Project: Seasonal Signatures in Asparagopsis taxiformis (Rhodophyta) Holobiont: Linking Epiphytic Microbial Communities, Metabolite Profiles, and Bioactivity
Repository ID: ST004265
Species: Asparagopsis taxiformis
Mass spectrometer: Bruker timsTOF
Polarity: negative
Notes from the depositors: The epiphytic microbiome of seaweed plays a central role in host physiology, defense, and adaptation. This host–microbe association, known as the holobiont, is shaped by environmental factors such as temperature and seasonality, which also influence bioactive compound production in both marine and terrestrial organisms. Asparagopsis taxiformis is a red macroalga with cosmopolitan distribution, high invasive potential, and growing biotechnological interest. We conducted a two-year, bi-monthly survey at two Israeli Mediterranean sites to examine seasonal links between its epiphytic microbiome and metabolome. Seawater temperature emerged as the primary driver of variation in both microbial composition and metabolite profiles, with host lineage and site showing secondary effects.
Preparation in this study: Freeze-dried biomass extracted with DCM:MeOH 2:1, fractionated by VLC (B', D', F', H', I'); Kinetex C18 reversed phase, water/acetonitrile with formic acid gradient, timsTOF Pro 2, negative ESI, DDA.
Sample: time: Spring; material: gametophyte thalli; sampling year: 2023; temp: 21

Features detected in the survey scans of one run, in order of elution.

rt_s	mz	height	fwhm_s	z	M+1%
600	496.282	9.8e3	17	1	29
600	556.301	7.3e3	17	1	35
600	463.343	6.4e3	9	-	-
600	345.016	3.3e3	21	-	-
602	700.324	1.7e5	19	1	31
602	477.359	1.4e4	8	1	36
602	676.276	1.1e4	26	1	31
602	476.276	1.0e4	17	1	32
602	663.312	8.1e3	8	-	-
602	405.037	6.6e3	23	-	-
602	391.021	5.6e3	21	-	-
602	536.295	3.4e3	19	-	-
604	523.399	8.9e3	6	-	-
604	625.505	3.9e3	32	1	44
605	596.967	1.4e4	8	-	-
605	594.969	1.1e4	8	-	-
605	598.964	9.0e3	8	-	-
605	656.988	8.6e3	8	-	-
605	642.972	7.5e3	8	-	-
605	654.990	7.1e3	8	-	-
605	640.975	6.1e3	8	-	-
605	658.985	4.5e3	8	-	-
605	592.972	3.8e3	8	-	-
605	644.969	3.7e3	8	-	-
605	600.961	3.6e3	8	-	-
609	507.405	9.7e3	6	-	-
609	441.263	6.1e3	62	-	-
609	832.323	5.3e3	34	1	40
609	605.479	5.2e3	26	1	52
609	313.079	4.7e3	8	-	-
611	405.286	8.3e3	75	1	32
611	591.463	6.7e3	24	1	47
611	328.285	5.1e3	9	-	-
611	392.312	3.3e3	77	-	-
611	818.307	3.1e3	36	-	-
613	749.018	2.7e4	6	-	-
613	376.296	2.5e4	71	-	-
613	751.015	2.4e4	6	-	-
613	735.003	2.2e4	6	-	-
613	737.000	1.9e4	6	-	-
613	688.998	1.5e4	6	-	-
613	747.021	1.4e4	6	-	-
613	690.995	1.2e4	6	-	-
613	451.293	1.2e4	116	1	31
613	508.365	9.1e3	9	-	-
613	753.013	9.0e3	6	-	-
613	738.998	7.6e3	6	-	-
613	377.295	6.1e3	69	-	-
613	720.295	5.2e3	9	-	-
617	309.280	3.1e4	9	1	28
617	311.296	2.7e4	7	-	-
617	124.924	2.3e4	9	-	-
617	126.922	2.2e4	9	-	-
617	667.263	5.5e3	7	-	-
617	653.248	4.4e3	7	-	-
618	389.309	2.4e5	75	1	29
618	112.986	2.0e4	132	-	-
618	407.316	3.3e3	9	-	-
620	407.353	5.7e3	6	-	-
620	697.407	5.3e3	6	-	-
620	607.457	3.5e3	21	1	38
622	375.294	9.3e4	73	-	-
622	239.060	5.5e3	15	-	-
622	365.265	4.0e3	66	-	-
624	621.479	3.1e3	71	-	-
626	655.421	9.5e4	8	1	44
626	297.280	1.2e4	9	-	-
626	967.567	3.8e3	6	-	-
626	218.831	3.2e3	154	-	-
628	555.267	3.4e3	93	-	-
630	491.374	1.0e4	9	-	-
630	493.389	7.3e3	17	1	36
634	668.317	1.1e4	9	1	30
634	682.333	8.1e3	11	1	38
634	479.374	5.9e3	9	-	-
634	953.416	4.4e3	23	1	49
635	329.288	1.1e5	47	1	26
635	669.412	4.4e3	9	-	-
635	759.524	3.3e3	11	-	-
637	755.567	1.1e4	21	1	47
637	977.461	7.5e3	19	1	49
637	658.289	6.8e3	17	-	-
637	727.416	5.3e3	9	-	-
637	963.445	5.0e3	17	1	59
637	569.328	4.5e3	70	1	42
637	196.902	4.1e3	45	-	-
637	419.151	3.8e3	107	-	-
639	718.314	1.1e6	17	1	30
639	704.299	5.5e5	17	1	31
639	312.291	2.5e5	17	1	22
639	509.362	1.4e5	72	1	36
639	815.588	1.4e5	19	1	50
639	801.572	8.6e4	19	1	46
639	694.270	7.6e4	15	1	29
639	423.027	5.3e4	17	1	11
639	791.544	4.0e4	23	1	44
639	679.548	2.9e4	77	-	-
639	587.339	2.4e4	73	1	41
639	653.459	2.2e4	40	1	50
639	409.012	1.3e4	17	-	-
